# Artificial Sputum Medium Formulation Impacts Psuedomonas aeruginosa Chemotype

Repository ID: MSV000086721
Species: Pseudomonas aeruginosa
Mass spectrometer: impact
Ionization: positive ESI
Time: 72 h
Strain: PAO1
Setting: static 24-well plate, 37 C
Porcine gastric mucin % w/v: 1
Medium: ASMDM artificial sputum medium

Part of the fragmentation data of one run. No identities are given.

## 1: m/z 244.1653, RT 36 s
strong (>30%): 120.0805 127.0489
medium (5-30%): 166.0853 121.0825 149.0606 128.0524 131.0505
weak (<5%): 187.1254 125.0701 82.0278 110.0223 117.0545 129.1048 131.0721

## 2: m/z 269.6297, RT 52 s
strong (>30%): 152.0565 136.0610 120.0804
medium (5-30%): 135.0309 153.0415 153.0591 129.1012 130.0868 137.0636
weak (<5%): 119.0491 154.0671 173.0924 217.0867 88.0416

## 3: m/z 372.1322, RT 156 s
strong (>30%): 211.0859 210.0779 372.1312
medium (5-30%): 212.0889 182.0844 86.0964 197.0709
weak (<5%): 223.0873 120.0809 72.0807 129.1017 136.0756 357.1075 144.0804

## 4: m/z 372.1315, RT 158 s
strong (>30%): 211.0867 210.0785 372.1317
medium (5-30%): 212.0911 182.0822 223.0889
weak (<5%): 252.0893 183.0872 197.0706 70.0667 132.0812 144.0791 357.1057 237.0670

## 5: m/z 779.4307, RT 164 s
strong (>30%): 779.4302 567.3136 454.2302 213.1246 539.3199
medium (5-30%): 341.1457 568.3162 455.2328 426.2351 211.1440 540.3257 183.1499 456.2356 116.0713

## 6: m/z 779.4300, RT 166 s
strong (>30%): 567.3138 779.4313 454.2306 213.1226 539.3211
medium (5-30%): 341.1457 568.3169 540.3231 426.2336 211.1449 227.1028 116.0694 214.1254 244.0945

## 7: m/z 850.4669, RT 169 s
strong (>30%): 213.1229 638.3505 454.2294 341.1465 525.2684 850.4682 639.3558
medium (5-30%): 666.3480 426.2351 455.2338 610.3600 227.1016 508.2406 526.2706

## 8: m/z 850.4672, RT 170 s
strong (>30%): 638.3522 213.1227 454.2296 341.1460
medium (5-30%): 666.3448 850.4655 639.3545 525.2656 426.2352 455.2333 358.1710 214.1269 508.2437 667.3497

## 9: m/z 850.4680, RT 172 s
strong (>30%): 213.1234 638.3494 454.2284 341.1455 850.4688 525.2665
medium (5-30%): 639.3544 666.3452 426.2358 227.1031 455.2312 508.2423 358.1709 610.3572

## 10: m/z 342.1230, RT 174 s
strong (>30%): 211.0864 210.0792 342.1219
medium (5-30%): 238.0859 310.1068 229.1551 296.0930 282.0772 212.0898 144.0823 297.0952 182.0843 185.1685 327.1023

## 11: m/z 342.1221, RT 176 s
strong (>30%): 211.0862 210.0785 342.1210
medium (5-30%): 296.0913 238.0863 310.1089 182.0829 282.0743 70.0647 120.0843 212.0900 327.0997 116.0686 229.1586

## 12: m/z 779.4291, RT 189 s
strong (>30%): 779.4314 454.2291 567.3143 213.1228 539.3196
medium (5-30%): 341.1443 568.3179 455.2326 214.1263 426.2362 664.3688 211.1441 340.1842 227.1034

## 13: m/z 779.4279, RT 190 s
strong (>30%): 779.4294 567.3150 454.2329 213.1236 539.3162
medium (5-30%): 341.1469 214.1267 455.2313 540.3190 568.3183 211.1498 664.3655 340.1854 550.2908

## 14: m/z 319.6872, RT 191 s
strong (>30%): 144.0812 236.1400
medium (5-30%): 213.0861 185.0919 264.1602 223.0871 129.0994 275.0499 300.1182 182.0620 157.0977 219.1173 145.0760 171.0921

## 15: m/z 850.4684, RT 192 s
strong (>30%): 638.3520 213.1236 454.2324 341.1469 850.4646 639.3528 525.2660 666.3485
medium (5-30%): 426.2338 455.2352 621.3254 214.1259 227.1052 358.1730

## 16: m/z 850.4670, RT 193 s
strong (>30%): 638.3499 213.1227 454.2299 850.4700
medium (5-30%): 341.1463 639.3556 525.2692 666.3469 426.2344 227.1041 610.3581 214.1271 508.2451 455.2319

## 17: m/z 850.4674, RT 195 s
strong (>30%): 213.1228 638.3514 454.2304 341.1459 525.2683 639.3531 666.3457 850.4644
medium (5-30%): 426.2343 455.2316 667.3463 508.2411 227.1029 214.1294

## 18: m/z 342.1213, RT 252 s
strong (>30%): 211.0865 210.0779 342.1227
medium (5-30%): 212.0898 182.0856 197.0773 240.9867 109.1019 183.0908
weak (<5%): 179.1063 198.0773 282.0752 299.1168 160.9913

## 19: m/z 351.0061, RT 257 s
strong (>30%): 210.0786 335.1825 269.0297 182.0860 235.1334 238.0856 136.0646 279.0909 284.0869 324.0836 289.1403 328.1664 199.0819 250.1077

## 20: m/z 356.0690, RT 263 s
strong (>30%): 207.0551 219.0235 237.0337 208.0580
medium (5-30%): 255.0468 253.0437 179.0604 281.0237 256.9618 225.0687 244.0399 274.9745 144.1380 255.0919

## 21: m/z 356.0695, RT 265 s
strong (>30%): 207.0546 219.0238 237.0334
medium (5-30%): 253.0434 255.0419 179.0596 208.0582 244.0384 256.9649 144.1384 225.0648 220.0257 263.0157 314.9655

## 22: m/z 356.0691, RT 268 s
strong (>30%): 207.0553 219.0226 244.0391 237.0334 179.0604
medium (5-30%): 208.0585 225.0668 253.0446 263.0128 181.0757 256.9666 255.0437 220.0259 255.0884

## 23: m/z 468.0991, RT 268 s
strong (>30%): 247.0475
medium (5-30%): 207.0549 253.0441 244.0393 225.0658 219.0228 237.0333
weak (<5%): 263.0124 248.0516 208.0593 281.0232 226.0680 356.0696 262.0514

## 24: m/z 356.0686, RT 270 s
strong (>30%): 207.0554 219.0227 237.0328 244.0386
medium (5-30%): 179.0605 253.0443 208.0574 256.9648 255.0424 220.0267 98.9748 144.1410 211.0854 225.0699

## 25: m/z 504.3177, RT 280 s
strong (>30%): 258.1700 504.3161 332.2075
medium (5-30%): 240.1593 184.1348 333.2151 172.1336 259.1732 154.1217 229.1445 241.1645 155.1068 210.1498 156.1100

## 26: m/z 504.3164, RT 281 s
strong (>30%): 504.3163 258.1707 332.2064
medium (5-30%): 333.2133 240.1582 166.1250 184.1328 259.1725 154.1235 186.1480 260.1832 168.1370 246.1689 222.1497

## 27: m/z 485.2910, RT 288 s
strong (>30%): 412.2887 430.2977 337.2584 470.2898 413.2895 341.2358 211.0878 485.2874 308.1577 413.2714 483.2617 179.0937 104.0701 215.1792

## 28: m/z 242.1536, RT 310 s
strong (>30%): 159.0678 242.1537 98.9747 184.0749
medium (5-30%): 172.0748 185.0824 160.0726 158.0604 199.0998 198.0924 158.9933 173.0794
weak (<5%): 200.1074 186.0882

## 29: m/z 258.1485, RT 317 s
strong (>30%): 175.0621 258.1485 159.0683 188.0712 184.0755 98.9747 146.0599 186.0917
medium (5-30%): 198.0910 189.0775 162.0557 172.0754 158.0600 174.0536

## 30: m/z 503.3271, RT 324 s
strong (>30%): 244.1691 260.1642
medium (5-30%): 245.1724 261.1673 242.1542
weak (<5%): 210.0797 243.1582 246.1765 159.0675
